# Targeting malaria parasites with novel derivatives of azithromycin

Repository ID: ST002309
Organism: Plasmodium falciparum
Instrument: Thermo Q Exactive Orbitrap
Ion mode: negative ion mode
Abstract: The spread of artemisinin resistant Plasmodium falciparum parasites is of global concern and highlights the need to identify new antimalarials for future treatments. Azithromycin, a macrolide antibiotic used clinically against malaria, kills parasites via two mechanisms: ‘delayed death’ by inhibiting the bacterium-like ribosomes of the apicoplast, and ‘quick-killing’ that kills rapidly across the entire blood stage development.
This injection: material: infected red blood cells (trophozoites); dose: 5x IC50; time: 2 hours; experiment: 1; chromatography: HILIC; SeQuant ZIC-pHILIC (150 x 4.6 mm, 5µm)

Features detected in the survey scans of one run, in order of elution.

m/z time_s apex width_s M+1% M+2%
506.794 593 4.4e4 7 - -
339.107 593 3.7e4 15 - -
368.884 594 1.3e5 13 - -
188.972 594 9.2e4 5 - -
327.168 595 1.5e5 15 - -
1098.653 595 1.2e5 22 - -
473.859 595 1.1e5 6 - -
931.692 595 1.0e5 4 - -
331.923 595 8.5e4 7 - -
742.837 595 8.0e4 5 - -
384.905 595 7.4e4 5 - -
136.035 595 6.4e4 10 - -
150.962 595 3.5e4 10 - -
417.975 595 3.5e4 17 - -
621.815 596 1.5e5 15 - -
507.836 596 1.2e5 15 32 -
188.968 596 9.6e4 20 - -
100.997 596 6.7e4 13 - -
219.014 596 3.5e4 13 - -
186.972 597 1.4e5 76 - -
515.851 597 1.2e5 10 - -
188.907 597 7.7e4 12 - -
705.798 597 7.6e4 7 - -
163.963 597 5.1e4 24 - -
141.982 598 1.1e5 6 - -
290.029 598 1.1e5 22 - -
313.918 599 1.7e5 36 - -
224.166 599 1.1e5 6 - -
767.414 599 9.9e4 5 - -
190.955 599 9.0e4 5 - -
912.775 599 4.3e4 6 - -
504.861 600 7.5e4 5 - -
237.042 600 7.4e4 8 - -
495.841 600 7.4e4 7 - -
146.980 601 1.2e5 24 - -
420.877 601 9.9e4 8 - -
100.998 601 9.8e4 7 - -
294.179 601 9.1e4 5 - -
188.962 601 5.8e4 12 - -
379.890 601 3.7e4 7 - -
